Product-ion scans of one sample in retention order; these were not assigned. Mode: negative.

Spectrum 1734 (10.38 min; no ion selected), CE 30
59.0145 <100>
70.9464 <22>
72.9450 <13>
84.0422 <49>
87.0032 <13>
88.0413 <13>
91.7257 <9>
92.9319 <27>
94.9237 <45>
96.9657 <13>
100.9358 <13>
102.9536 <13>
104.9539 <18>
108.8993 <39>
110.8989 <26>
112.9013 <9>
112.9787 <18>
113.0237 <13>
114.0934 <9>
116.9725 <27>
118.9265 <22>
120.9243 <21>
125.8684 <18>
126.9971 <27>
128.9567 <21>
132.9530 <13>
141.0184 <45>
142.9787 <18>
154.0899 <13>
156.9807 <35>
160.8406 <21>
200.0961 <13>
202.9892 <13>
217.0099 <13>
529.9417 <13>
530.9604 <18>

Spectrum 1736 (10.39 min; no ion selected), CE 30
59.0152 <100>
59.3456 <8>
70.9450 <12>
71.0493 <8>
75.3666 <8>
78.9564 <12>
81.5794 <8>
84.0430 <24>
89.0219 <12>
92.9304 <24>
94.9250 <20>
96.9610 <12>
100.9292 <16>
101.0087 <12>
101.9794 <8>
102.9634 <20>
106.5266 <8>
108.9040 <24>
109.0608 <8>
110.9061 <12>
112.0669 <8>
112.9822 <16>
115.0094 <8>
116.9826 <8>
119.0332 <12>
123.9968 <8>
126.9919 <12>
141.0161 <24>
142.9745 <24>
146.0311 <8>
146.8870 <8>
154.0888 <12>
160.8445 <12>
162.8404 <32>
174.9861 <12>
632.4507 <12>

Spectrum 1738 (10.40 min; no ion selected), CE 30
59.0151 <100>
72.9471 <13>
84.0414 <27>
89.0234 <13>
92.9300 <47>
94.9226 <13>
100.9371 <13>
102.9663 <20>
108.8972 <20>
110.9026 <13>
112.9013 <7>
113.0258 <7>
115.0293 <7>
116.9292 <10>
116.9730 <23>
118.9260 <20>
118.9659 <7>
119.0296 <10>
120.9240 <7>
126.0451 <7>
126.9936 <13>
131.0701 <7>
132.9486 <13>
135.0816 <7>
141.0151 <47>
142.9714 <28>
143.0165 <7>
156.9861 <20>
160.8262 <7>
162.8348 <7>
162.9759 <7>
166.8642 <7>
169.1320 <7>
197.8035 <10>
202.6094 <7>
217.0004 <17>

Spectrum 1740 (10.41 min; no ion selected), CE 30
59.0150 <100>
61.6883 <9>
70.9431 <22>
71.0171 <9>
81.0248 <9>
84.0428 <27>
92.9321 <31>
94.9285 <27>
99.9949 <9>
100.0361 <9>
100.5091 <9>
100.9271 <27>
101.0181 <13>
102.9569 <45>
103.0422 <9>
108.9023 <49>
110.8988 <31>
112.9856 <27>
114.0397 <13>
116.9710 <22>
118.9352 <33>
118.9728 <9>
119.0488 <9>
119.2395 <9>
130.6092 <9>
132.9383 <15>
134.0374 <18>
141.0199 <71>
142.9749 <13>
154.0888 <13>
156.9942 <40>
160.8515 <27>
181.0641 <18>
217.0398 <18>
219.0504 <13>
641.0168 <18>

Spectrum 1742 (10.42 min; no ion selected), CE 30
59.0136 <100>
70.3346 <10>
71.0159 <15>
84.0432 <21>
87.0417 <21>
89.0274 <15>
92.9266 <31>
94.9309 <15>
96.9531 <15>
98.0236 <15>
99.0519 <21>
99.9186 <10>
99.9981 <10>
101.0211 <21>
102.9551 <15>
108.9077 <24>
110.8974 <36>
112.9857 <21>
113.0198 <21>
115.0232 <15>
115.6936 <10>
118.9269 <31>
120.9343 <10>
125.0652 <10>
127.0011 <26>
128.0600 <10>
131.6665 <10>
132.9369 <15>
134.0503 <15>
134.6543 <10>
134.8527 <10>
141.0176 <57>
154.0808 <26>
156.9902 <15>
181.0652 <15>
216.9914 <26>

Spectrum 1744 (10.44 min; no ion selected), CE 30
59.0132 <100>
84.0520 <32>
85.0325 <14>
87.0433 <14>
92.9315 <27>
94.9241 <23>
100.9431 <14>
102.9550 <14>
104.9390 <14>
108.9038 <45>
110.8963 <14>
111.0394 <9>
112.9910 <11>
116.9214 <9>
116.9724 <27>
118.9232 <18>
118.9753 <14>
123.0492 <9>
126.9925 <36>
128.4596 <9>
128.9449 <9>
130.9467 <9>
132.9491 <23>
141.0146 <50>
141.4778 <9>
148.9591 <14>
154.0806 <23>
156.9797 <14>
162.8348 <9>
164.8344 <14>
170.1060 <9>
174.9885 <14>
180.9621 <9>
202.9846 <14>
217.0073 <14>
302.8055 <14>

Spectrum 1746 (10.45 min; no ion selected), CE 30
59.0151 <100>
70.9463 <15>
78.9625 <15>
84.0443 <29>
87.7620 <10>
92.9261 <32>
94.9263 <32>
102.9598 <36>
103.0422 <10>
108.8986 <29>
110.9004 <29>
112.9013 <10>
113.0154 <10>
116.2327 <10>
116.9709 <15>
118.9210 <10>
118.9698 <10>
125.0717 <10>
126.9965 <34>
130.0848 <10>
133.8834 <10>
137.6167 <10>
140.1124 <10>
141.0140 <36>
141.7647 <10>
142.9741 <37>
143.9664 <10>
156.9820 <15>
162.8366 <15>
171.9555 <10>
172.0715 <10>
173.0121 <15>
181.0678 <15>
185.8774 <10>
194.1529 <10>
242.8038 <15>

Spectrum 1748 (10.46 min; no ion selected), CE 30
57.1517 <6>
59.0177 <100>
59.6740 <6>
84.0444 <19>
89.0270 <13>
92.9322 <13>
95.1789 <6>
96.9599 <10>
100.9359 <13>
102.9555 <13>
108.8984 <42>
110.9020 <31>
112.8964 <10>
112.9875 <16>
116.9655 <26>
118.9303 <13>
118.9659 <13>
121.9542 <6>
122.1156 <6>
127.0012 <6>
128.0341 <10>
132.9436 <10>
134.0377 <6>
134.8937 <6>
141.0128 <35>
153.9700 <6>
156.9834 <22>
160.8765 <10>
162.8384 <13>
164.8493 <13>
168.8517 <6>
173.0000 <6>
196.9931 <10>
203.8298 <6>
217.0131 <16>
240.1336 <6>

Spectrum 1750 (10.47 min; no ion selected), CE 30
59.0137 <100>
59.8158 <7>
68.9933 <11>
70.9450 <14>
84.0435 <29>
87.0432 <11>
92.9265 <29>
94.9210 <25>
101.0228 <11>
102.9488 <18>
108.9035 <43>
110.9049 <14>
112.9820 <11>
116.9724 <7>
118.9333 <18>
119.9464 <7>
120.9240 <11>
121.0355 <7>
126.9981 <25>
128.9633 <7>
130.9322 <7>
130.9938 <7>
132.9418 <11>
133.9668 <7>
136.0818 <7>
141.0134 <32>
142.8872 <7>
142.9741 <32>
148.5206 <7>
157.0028 <25>
181.0215 <7>
181.0767 <7>
186.1065 <7>
202.9891 <7>
210.9927 <7>
334.1271 <11>

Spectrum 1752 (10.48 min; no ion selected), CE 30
59.0152 <100>
71.0462 <6>
78.9693 <6>
92.9289 <32>
94.9288 <9>
100.9341 <9>
102.3896 <6>
104.9503 <13>
108.9033 <12>
110.9016 <17>
112.9904 <18>
116.9724 <18>
118.9339 <15>
118.9698 <6>
120.9274 <6>
121.0250 <6>
127.0032 <18>
128.9592 <6>
132.2262 <6>
132.9619 <9>
133.1359 <6>
134.8863 <6>
136.8987 <9>
141.0151 <53>
142.9749 <6>
154.0806 <9>
156.9905 <26>
160.8481 <9>
162.8447 <9>
168.9544 <6>
173.0042 <6>
176.9375 <6>
217.0024 <18>
240.9649 <6>
242.7919 <9>
245.0764 <6>

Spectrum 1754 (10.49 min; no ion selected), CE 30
59.0141 <100>
70.9450 <16>
72.9340 <11>
78.9441 <11>
84.0471 <37>
89.0239 <26>
92.9243 <58>
96.9126 <16>
96.9657 <11>
99.0808 <11>
100.9353 <11>
101.0211 <11>
102.9553 <42>
104.9656 <11>
108.8997 <47>
110.8970 <26>
112.9845 <27>
116.9636 <16>
118.9222 <18>
122.8835 <16>
126.9990 <51>
128.9633 <16>
132.9418 <26>
141.0214 <68>
142.9787 <21>
152.0756 <11>
156.9752 <21>
158.9301 <11>
158.9781 <11>
160.8258 <16>
162.8403 <26>
166.8641 <16>
179.0515 <16>
185.6052 <11>
216.9992 <21>
314.7144 <16>

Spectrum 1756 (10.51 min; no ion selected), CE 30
59.0140 <100>
60.0174 <9>
70.0375 <9>
72.9452 <9>
84.0481 <32>
92.9262 <45>
94.9191 <9>
101.0403 <9>
102.9568 <45>
108.9022 <14>
110.8990 <26>
112.9836 <27>
113.0292 <10>
115.0387 <14>
116.9312 <9>
116.9732 <32>
120.9244 <9>
126.8978 <9>
126.9934 <36>
130.9540 <14>
141.0152 <86>
142.9816 <18>
143.0433 <9>
144.9787 <9>
146.9593 <9>
156.9955 <27>
158.9902 <9>
164.8301 <9>
174.9401 <9>
174.9953 <9>
181.0598 <14>
212.2330 <9>
216.9930 <16>
219.8369 <9>
224.9611 <9>
235.9277 <9>

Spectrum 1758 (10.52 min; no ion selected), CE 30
59.0142 <100>
60.0169 <16>
65.1539 <11>
70.9375 <16>
71.0141 <21>
84.0479 <26>
85.0317 <16>
89.0219 <16>
92.9226 <32>
94.9252 <26>
100.9274 <16>
102.9569 <47>
108.9041 <63>
109.0308 <11>
110.8996 <52>
112.9921 <11>
114.0157 <11>
116.9736 <32>
118.9344 <42>
118.9698 <11>
119.0247 <11>
121.0390 <11>
127.0070 <26>
127.0726 <11>
127.8724 <16>
129.9888 <16>
141.0164 <58>
142.9682 <19>
154.0905 <26>
156.9845 <32>
192.9599 <16>
217.0008 <23>
240.8029 <16>
338.9358 <16>
463.9974 <16>
529.9371 <16>

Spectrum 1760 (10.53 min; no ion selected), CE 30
59.0147 <100>
70.0198 <13>
76.2879 <8>
84.0535 <17>
92.9263 <30>
94.9224 <25>
100.0380 <13>
101.0196 <13>
102.9560 <34>
103.7510 <8>
108.9040 <25>
110.8980 <34>
112.9041 <13>
112.9888 <17>
114.7067 <8>
114.9951 <8>
116.9718 <17>
118.9295 <21>
118.9698 <8>
120.9309 <8>
125.1043 <13>
126.9972 <25>
128.9448 <8>
134.0445 <8>
134.9524 <13>
135.9301 <8>
141.0173 <89>
142.9560 <13>
156.9881 <55>
160.8380 <13>
162.8348 <17>
163.0372 <13>
181.0558 <8>
202.9822 <13>
217.0208 <17>
326.3473 <13>

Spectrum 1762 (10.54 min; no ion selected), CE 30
59.0145 <100>
70.9477 <22>
71.0141 <15>
72.9432 <15>
73.0291 <11>
84.0456 <30>
85.0590 <11>
89.0210 <11>
92.9334 <22>
94.9241 <19>
99.0873 <11>
102.9520 <30>
103.0321 <11>
104.9655 <11>
108.9016 <26>
110.8974 <22>
112.8973 <15>
112.9765 <11>
113.1135 <7>
114.0494 <7>
116.9713 <19>
118.9382 <11>
122.0315 <11>
127.0017 <37>
132.9436 <22>
141.0138 <56>
142.9725 <19>
154.9826 <7>
156.9904 <19>
160.8443 <11>
162.8364 <21>
174.9818 <7>
192.9625 <11>
217.0027 <15>
217.0475 <11>
529.9482 <11>

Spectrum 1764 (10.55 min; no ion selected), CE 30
59.0157 <100>
78.9384 <7>
84.0398 <7>
87.0417 <7>
92.9344 <32>
94.9185 <15>
102.5403 <7>
102.9616 <18>
104.9551 <7>
107.0506 <7>
108.9019 <21>
110.9014 <18>
112.9785 <7>
114.0864 <7>
116.9179 <7>
116.9709 <11>
118.9833 <7>
120.9274 <7>
127.0088 <11>
127.0833 <7>
128.9556 <11>
130.9461 <7>
131.0811 <7>
132.9441 <21>
134.0482 <14>
134.9433 <11>
141.0158 <54>
142.9787 <11>
144.0421 <7>
147.0094 <8>
156.9843 <11>
158.1199 <7>
162.8447 <11>
167.9677 <7>
178.5391 <7>
188.0319 <7>

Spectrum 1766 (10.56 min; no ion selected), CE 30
59.0137 <100>
68.9962 <8>
70.0239 <8>
70.9477 <17>
71.0130 <12>
84.0449 <21>
85.0376 <12>
92.9265 <41>
94.9218 <33>
99.0354 <17>
100.9295 <25>
101.0371 <12>
102.9634 <27>
108.9075 <15>
110.8992 <8>
114.9987 <8>
115.0705 <8>
116.9734 <12>
118.9285 <33>
120.9274 <8>
125.8749 <12>
127.0041 <29>
132.9479 <12>
134.9418 <8>
141.0123 <21>
144.0460 <17>
156.9785 <22>
157.0070 <11>
158.9241 <12>
158.9902 <8>
160.8382 <8>
179.0537 <14>
184.8200 <8>
235.0812 <8>
254.0623 <12>
262.8357 <12>

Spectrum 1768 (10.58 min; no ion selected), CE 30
59.0147 <100>
69.0355 <18>
84.0432 <47>
85.0525 <18>
86.0571 <12>
89.0339 <24>
89.3368 <12>
91.0014 <12>
92.9277 <41>
94.9191 <35>
96.9701 <18>
102.9517 <12>
108.9053 <35>
110.8986 <24>
111.0393 <12>
112.0637 <18>
112.9754 <24>
115.0303 <24>
116.9692 <29>
118.9299 <41>
120.9274 <12>
126.9987 <29>
127.0801 <12>
128.9599 <29>
132.9589 <29>
133.0022 <18>
141.0132 <76>
142.9745 <12>
144.0483 <41>
150.0814 <12>
156.9969 <35>
158.9283 <18>
159.9823 <12>
166.8637 <12>
197.0757 <12>
341.1089 <18>

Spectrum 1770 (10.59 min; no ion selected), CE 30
59.0147 <100>
71.0527 <11>
72.9480 <14>
78.9648 <11>
83.5783 <7>
84.0414 <11>
92.9258 <35>
96.0112 <11>
96.9573 <11>
100.0360 <11>
102.9611 <14>
104.9490 <11>
108.9053 <39>
110.9026 <14>
112.4671 <7>
112.9857 <21>
116.9725 <12>
118.9352 <7>
119.0332 <11>
121.2972 <7>
126.9983 <29>
129.0870 <21>
130.0882 <7>
132.9392 <10>
132.9714 <11>
134.9288 <14>
141.0158 <36>
142.9661 <16>
144.0452 <28>
148.9608 <7>
156.9885 <29>
157.0686 <7>
158.1000 <11>
160.8542 <7>
168.0820 <7>
217.0011 <25>

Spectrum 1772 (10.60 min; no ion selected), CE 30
52.8094 <8>
58.3976 <8>
59.0148 <100>
70.9467 <31>
71.0486 <19>
72.9411 <12>
84.0432 <15>
85.0258 <12>
86.0577 <12>
92.9319 <12>
94.9280 <15>
99.0424 <19>
100.9309 <12>
102.9599 <23>
104.9625 <8>
108.9002 <23>
110.9070 <15>
112.9857 <35>
113.0258 <8>
116.9175 <8>
116.9724 <15>
118.9261 <31>
118.9681 <12>
124.0458 <12>
127.0083 <8>
127.9424 <8>
129.0888 <8>
134.8863 <8>
141.0122 <42>
142.9738 <19>
144.0420 <19>
156.9876 <22>
160.8542 <8>
188.9825 <12>
233.1430 <12>
529.9648 <12>

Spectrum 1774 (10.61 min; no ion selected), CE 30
59.0143 <100>
59.6761 <8>
70.9486 <24>
71.0423 <16>
72.9396 <16>
78.9613 <16>
84.0440 <40>
85.0540 <12>
87.0624 <8>
89.0239 <20>
92.9297 <19>
94.9209 <24>
99.0466 <16>
100.9337 <28>
101.0278 <16>
102.9568 <12>
108.9010 <36>
110.8989 <36>
112.9887 <8>
116.9733 <20>
118.9461 <12>
119.0180 <8>
126.9978 <28>
128.9582 <16>
129.0908 <20>
131.0591 <8>
132.9487 <28>
134.9305 <8>
141.0180 <40>
142.9765 <12>
144.0476 <16>
156.9845 <40>
160.8363 <12>
162.8340 <16>
174.9860 <16>
217.0060 <16>

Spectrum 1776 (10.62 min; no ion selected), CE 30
59.0159 <100>
71.0502 <12>
84.0478 <19>
86.0598 <16>
92.9357 <13>
101.0290 <12>
108.8914 <14>
108.9159 <10>
110.8992 <8>
112.8942 <8>
112.9804 <12>
116.9572 <12>
118.9373 <16>
120.9274 <8>
125.0579 <12>
127.0040 <20>
129.0928 <16>
129.1286 <8>
132.9561 <8>
138.0115 <8>
141.0089 <55>
142.9627 <12>
144.0397 <12>
152.9804 <8>
154.0807 <8>
156.9823 <28>
158.8467 <8>
160.8382 <16>
162.8355 <16>
184.0624 <8>
184.1056 <12>
187.8800 <8>
223.0114 <8>
243.3226 <8>
341.1107 <12>
958.2333 <12>

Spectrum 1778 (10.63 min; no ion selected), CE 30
59.0148 <100>
70.0292 <6>
70.9501 <9>
73.0282 <9>
78.9596 <9>
84.0458 <9>
92.9220 <17>
94.9275 <19>
96.9625 <9>
101.0211 <16>
102.9576 <31>
104.9567 <9>
108.8978 <24>
110.9020 <16>
112.9811 <16>
116.9332 <9>
116.9700 <11>
118.9210 <6>
118.9521 <6>
119.9568 <6>
127.0048 <19>
128.0464 <6>
132.9369 <9>
141.0141 <34>
146.9732 <9>
156.9852 <22>
162.8401 <9>
173.0188 <9>
175.0976 <9>
179.0543 <9>
181.0652 <9>
216.9986 <22>
255.0691 <9>
332.6815 <9>
341.1121 <9>
690.3930 <9>

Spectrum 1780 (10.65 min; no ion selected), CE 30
59.0125 <100>
60.0208 <12>
70.9482 <20>
71.0130 <12>
71.0472 <34>
72.9411 <12>
73.0318 <12>
84.0523 <16>
86.0567 <12>
87.1779 <8>
89.0241 <24>
92.9278 <40>
94.9242 <35>
96.9532 <16>
101.0212 <12>
102.9543 <44>
104.9594 <16>
108.8955 <24>
110.0330 <8>
110.9101 <12>
111.0762 <12>
112.9875 <29>
116.9792 <16>
117.4189 <8>
118.9325 <16>
127.0003 <32>
127.0864 <8>
141.0137 <32>
156.9877 <32>
160.8421 <12>
162.8303 <12>
163.0667 <20>
175.1121 <12>
178.9356 <12>
181.0705 <12>
255.1022 <12>

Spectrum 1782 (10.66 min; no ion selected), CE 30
59.0146 <100>
70.9394 <12>
71.0576 <16>
71.1371 <6>
92.9342 <28>
100.9328 <12>
101.0326 <9>
102.9564 <25>
108.9007 <16>
110.8989 <21>
111.0782 <19>
111.9265 <6>
112.9870 <12>
116.9754 <9>
118.9347 <9>
126.9952 <28>
127.2189 <6>
130.3233 <6>
130.7147 <6>
130.9359 <9>
132.9456 <9>
141.0145 <50>
142.9758 <12>
151.0439 <9>
152.1118 <6>
156.9921 <34>
157.9838 <6>
170.5529 <6>
175.1029 <12>
177.3340 <6>
179.0694 <6>
201.8319 <9>
216.9992 <12>
233.1820 <9>
266.8285 <9>
324.7957 <9>

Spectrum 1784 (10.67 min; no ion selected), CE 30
52.6897 <8>
59.0142 <100>
71.0195 <14>
71.0463 <19>
72.9421 <12>
84.0432 <16>
92.9291 <44>
94.9290 <24>
96.9657 <12>
99.0411 <12>
100.9274 <12>
102.9671 <28>
104.9505 <12>
108.8998 <32>
110.8973 <24>
111.0894 <8>
112.8942 <8>
113.9917 <8>
114.0556 <8>
118.9336 <12>
127.0019 <20>
128.0430 <12>
131.0374 <8>
132.9483 <16>
141.0168 <26>
142.9745 <12>
143.9924 <8>
154.0841 <8>
156.9851 <28>
158.1000 <8>
160.8380 <12>
175.0851 <24>
198.9491 <8>
202.9883 <8>
217.0091 <24>
674.3792 <12>

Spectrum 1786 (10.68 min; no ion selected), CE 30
59.0141 <100>
70.0270 <7>
71.0477 <21>
72.9431 <18>
78.9637 <7>
84.0350 <11>
87.0181 <14>
92.9331 <25>
94.9250 <18>
99.9169 <14>
101.0263 <11>
101.0598 <11>
102.9497 <21>
104.9479 <11>
108.9074 <14>
110.8952 <18>
111.0829 <7>
112.9765 <11>
116.9700 <25>
118.9248 <16>
118.9728 <11>
119.0289 <14>
126.9959 <32>
128.9490 <13>
128.9699 <7>
129.0888 <11>
132.9441 <11>
141.0117 <46>
142.9787 <11>
156.9820 <25>
160.8421 <14>
162.8400 <18>
175.0845 <11>
217.0076 <21>
244.7904 <14>
529.9494 <11>

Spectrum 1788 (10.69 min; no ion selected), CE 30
59.0134 <100>
70.9527 <6>
71.0130 <9>
71.0476 <17>
72.9342 <9>
78.9580 <6>
92.9280 <16>
94.9188 <22>
100.9345 <22>
102.9554 <22>
104.9523 <6>
108.0107 <6>
108.9022 <38>
110.9011 <28>
111.0763 <6>
113.0461 <6>
114.9684 <6>
118.9353 <9>
120.9324 <16>
125.0364 <6>
127.0042 <16>
128.0243 <6>
129.0810 <6>
134.0445 <6>
136.0412 <6>
141.0151 <22>
156.9912 <31>
160.8527 <12>
162.8401 <9>
164.8367 <9>
166.1887 <6>
175.0993 <19>
182.0804 <6>
186.9121 <6>
191.6743 <6>
217.0122 <12>

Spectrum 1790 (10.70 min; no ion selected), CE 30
59.0165 <100>
70.9536 <14>
72.9439 <21>
78.9625 <11>
84.0501 <11>
92.9280 <35>
94.9304 <11>
96.9732 <11>
102.9517 <14>
104.9625 <7>
108.8996 <25>
110.8976 <25>
111.0745 <18>
112.9793 <18>
116.9214 <7>
116.9692 <11>
118.9313 <11>
119.0247 <7>
127.0015 <34>
128.9952 <7>
130.9248 <7>
132.9479 <11>
134.0517 <7>
138.0153 <7>
141.0165 <42>
142.8726 <7>
142.9689 <11>
156.9858 <25>
160.8400 <21>
162.8385 <11>
181.0598 <7>
202.9976 <7>
217.0182 <14>
222.9734 <7>
255.1176 <7>
579.0222 <11>

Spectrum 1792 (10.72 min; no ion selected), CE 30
55.6995 <12>
59.0144 <100>
70.9450 <24>
71.0536 <29>
84.0444 <18>
89.0182 <18>
90.7628 <12>
92.9306 <45>
94.9309 <18>
96.9674 <18>
100.9320 <35>
102.9528 <47>
103.0336 <18>
108.9036 <53>
110.8996 <30>
111.0821 <29>
116.9696 <24>
118.9431 <18>
120.9308 <12>
121.0390 <24>
125.1070 <12>
127.0002 <47>
127.8783 <12>
129.0915 <24>
138.0898 <12>
140.2476 <12>
141.0149 <53>
142.9787 <12>
156.9837 <35>
162.8361 <41>
179.0497 <18>
217.0003 <35>
242.7962 <18>
323.0350 <18>
424.9616 <18>
578.9817 <18>

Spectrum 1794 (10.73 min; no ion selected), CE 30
59.0142 <100>
71.0517 <18>
79.9569 <12>
92.9260 <21>
94.9247 <12>
101.0301 <12>
102.9601 <12>
103.0321 <9>
103.7380 <6>
108.9046 <21>
110.9041 <9>
111.0770 <24>
112.9854 <6>
115.0331 <6>
116.9258 <9>
116.9667 <13>
118.9239 <15>
118.9732 <6>
126.9845 <7>
127.0090 <12>
129.0635 <6>
129.0966 <6>
132.9474 <9>
136.0227 <6>
141.0136 <27>
142.9722 <19>
156.9822 <12>
158.1240 <6>
158.9184 <6>
175.0949 <12>
179.0521 <6>
181.0828 <12>
217.0403 <9>
302.7436 <9>
341.1074 <9>
970.1320 <9>

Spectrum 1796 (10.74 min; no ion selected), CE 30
59.0142 <100>
71.0507 <25>
72.9491 <12>
89.0221 <15>
92.9269 <50>
94.9203 <15>
102.9582 <15>
104.9625 <8>
108.9009 <23>
110.0167 <8>
110.8926 <8>
111.0195 <8>
111.0763 <8>
112.9845 <26>
113.0257 <8>
116.0553 <8>
116.9278 <8>
116.9690 <8>
118.9313 <8>
120.9381 <12>
127.0041 <27>
129.0888 <8>
132.9531 <15>
141.0175 <58>
144.9795 <8>
146.0272 <8>
156.9899 <25>
158.7144 <8>
160.8435 <11>
162.8501 <16>
166.0341 <8>
175.0999 <12>
181.0706 <12>
217.0341 <15>
234.8431 <12>
558.5301 <12>

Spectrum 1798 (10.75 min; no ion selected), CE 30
59.0157 <100>
71.0476 <30>
85.7484 <9>
92.9304 <26>
94.9234 <35>
99.0474 <17>
100.9290 <13>
102.9565 <26>
108.9006 <26>
110.8970 <28>
111.0728 <9>
111.1062 <9>
112.0405 <9>
112.9047 <9>
112.9915 <17>
116.9714 <24>
118.9195 <13>
126.9982 <22>
129.0635 <9>
132.9458 <26>
140.0300 <9>
141.0167 <48>
142.9293 <9>
142.9745 <17>
146.1996 <9>
156.9846 <17>
160.8463 <13>
170.0647 <9>
175.1016 <13>
186.0615 <17>
202.9957 <12>
254.1059 <9>
302.7432 <13>
318.7484 <13>
332.6952 <13>
402.9852 <13>

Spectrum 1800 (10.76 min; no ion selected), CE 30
59.0143 <100>
63.7162 <9>
70.9448 <21>
71.0546 <17>
78.9664 <13>
84.0428 <13>
86.0591 <17>
94.9248 <48>
100.9290 <13>
102.9582 <17>
108.9006 <26>
110.8865 <22>
111.0128 <9>
112.9807 <26>
114.0120 <9>
116.9667 <22>
118.9313 <13>
118.9659 <9>
120.9244 <9>
126.9999 <35>
128.0180 <9>
132.9512 <13>
141.0132 <35>
142.9797 <17>
144.8761 <9>
155.0618 <9>
156.9734 <13>
157.0012 <9>
160.8421 <13>
162.8503 <13>
181.0616 <13>
184.8265 <13>
194.9800 <9>
202.9844 <17>
217.0222 <22>
219.8508 <9>

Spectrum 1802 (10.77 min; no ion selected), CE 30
59.0162 <100>
71.0516 <25>
84.0446 <19>
87.0164 <19>
92.9357 <21>
94.9274 <31>
101.0237 <56>
102.9518 <19>
108.0109 <12>
108.9005 <62>
110.8978 <62>
111.0260 <12>
111.0797 <12>
112.9854 <44>
113.2986 <12>
116.9347 <12>
116.9719 <44>
118.9313 <31>
119.0313 <12>
126.9975 <38>
127.1832 <12>
128.9633 <12>
130.9462 <19>
136.9300 <12>
141.0175 <62>
142.9706 <38>
143.0354 <12>
155.0853 <19>
156.9917 <50>
164.8266 <12>
174.8098 <12>
175.0994 <12>
181.0684 <19>
210.0913 <12>
216.9929 <12>
244.7850 <25>

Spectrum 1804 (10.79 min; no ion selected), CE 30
59.0145 <100>
70.9424 <9>
71.0142 <6>
71.0479 <24>
84.0497 <9>
85.0302 <15>
89.0210 <9>
92.9331 <21>
94.9240 <9>
102.9602 <12>
104.0382 <6>
104.9588 <6>
108.9024 <33>
110.8876 <12>
112.1345 <6>
112.9820 <12>
116.9724 <6>
118.9261 <12>
119.0332 <9>
120.9274 <12>
125.0439 <6>
127.0011 <15>
128.9627 <9>
130.9515 <12>
138.0036 <9>
141.0107 <27>
144.7124 <6>
156.9820 <15>
158.9343 <6>
162.8447 <9>
162.9072 <6>
164.8876 <6>
169.0551 <9>
217.0054 <12>
235.9471 <6>
332.6899 <9>

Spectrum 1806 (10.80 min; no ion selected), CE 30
59.0156 <100>
59.8158 <9>
70.4201 <9>
70.9502 <14>
86.2776 <9>
87.0047 <14>
89.0224 <14>
92.9304 <37>
94.9264 <23>
100.9341 <14>
102.9523 <42>
104.9442 <14>
108.9024 <18>
110.9026 <46>
111.0195 <9>
111.0788 <18>
112.0841 <9>
112.9842 <28>
116.9584 <20>
118.9105 <9>
118.9624 <14>
126.9968 <37>
127.0476 <9>
130.9685 <9>
132.9820 <9>
141.0177 <88>
142.9764 <14>
156.9837 <32>
158.0007 <14>
158.9800 <14>
162.8423 <18>
175.0955 <9>
179.0389 <14>
181.0659 <14>
217.0049 <23>
403.0004 <18>

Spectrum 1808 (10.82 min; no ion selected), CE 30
59.0153 <100>
63.7801 <7>
71.0132 <10>
72.9426 <10>
78.9638 <10>
89.0215 <16>
92.9300 <14>
94.9229 <7>
99.9256 <7>
100.9389 <7>
102.9523 <17>
108.9022 <24>
110.9010 <10>
111.0898 <7>
112.9808 <10>
116.9214 <7>
116.9694 <7>
118.9317 <7>
118.9765 <7>
123.0720 <10>
126.9979 <28>
132.9535 <10>
134.0450 <7>
138.0083 <7>
141.0177 <24>
142.9711 <10>
156.9850 <33>
164.8515 <7>
167.0450 <7>
171.0051 <7>
173.0127 <10>
179.0656 <7>
181.0729 <7>
202.9936 <10>
284.7823 <10>
286.8075 <10>

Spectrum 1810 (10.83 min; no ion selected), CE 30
59.0116 <100>
71.0142 <16>
71.0411 <18>
72.9428 <21>
84.0429 <10>
86.0601 <10>
87.0366 <21>
88.0475 <10>
92.9242 <31>
94.9236 <36>
96.9242 <16>
100.9295 <10>
101.0167 <16>
102.9585 <21>
108.9044 <37>
110.8977 <26>
112.9824 <10>
115.0437 <10>
116.9737 <26>
126.9976 <31>
127.0373 <10>
128.9442 <21>
130.7839 <10>
132.9415 <21>
132.9645 <16>
138.0533 <10>
141.0198 <68>
152.0806 <10>
156.9110 <10>
156.9854 <37>
160.8442 <31>
162.8295 <21>
181.0750 <16>
201.8347 <16>
218.0451 <10>
341.1165 <26>

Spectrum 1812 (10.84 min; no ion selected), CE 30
57.1140 <10>
59.0140 <100>
59.2900 <10>
70.9448 <19>
86.4342 <10>
87.0509 <15>
89.0270 <15>
92.9267 <70>
94.9294 <26>
96.9720 <15>
100.9307 <15>
102.9581 <22>
104.9545 <18>
108.9076 <50>
110.8899 <20>
110.9160 <10>
111.0094 <10>
111.0815 <30>
111.4343 <10>
116.9660 <20>
118.9317 <15>
124.0082 <10>
124.2198 <10>
126.9982 <70>
128.9516 <10>
129.9773 <10>
132.9426 <10>
134.9589 <15>
141.0136 <40>
142.9715 <30>
156.9888 <31>
160.8407 <25>
162.8419 <20>
168.8518 <15>
181.0629 <15>
316.7200 <20>

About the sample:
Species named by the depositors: Drosophila melanogaster
MS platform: Waters Xevo QTofMS
This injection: organism: Drosophila melanogaster; sex: male; straine: w1118
Dataset: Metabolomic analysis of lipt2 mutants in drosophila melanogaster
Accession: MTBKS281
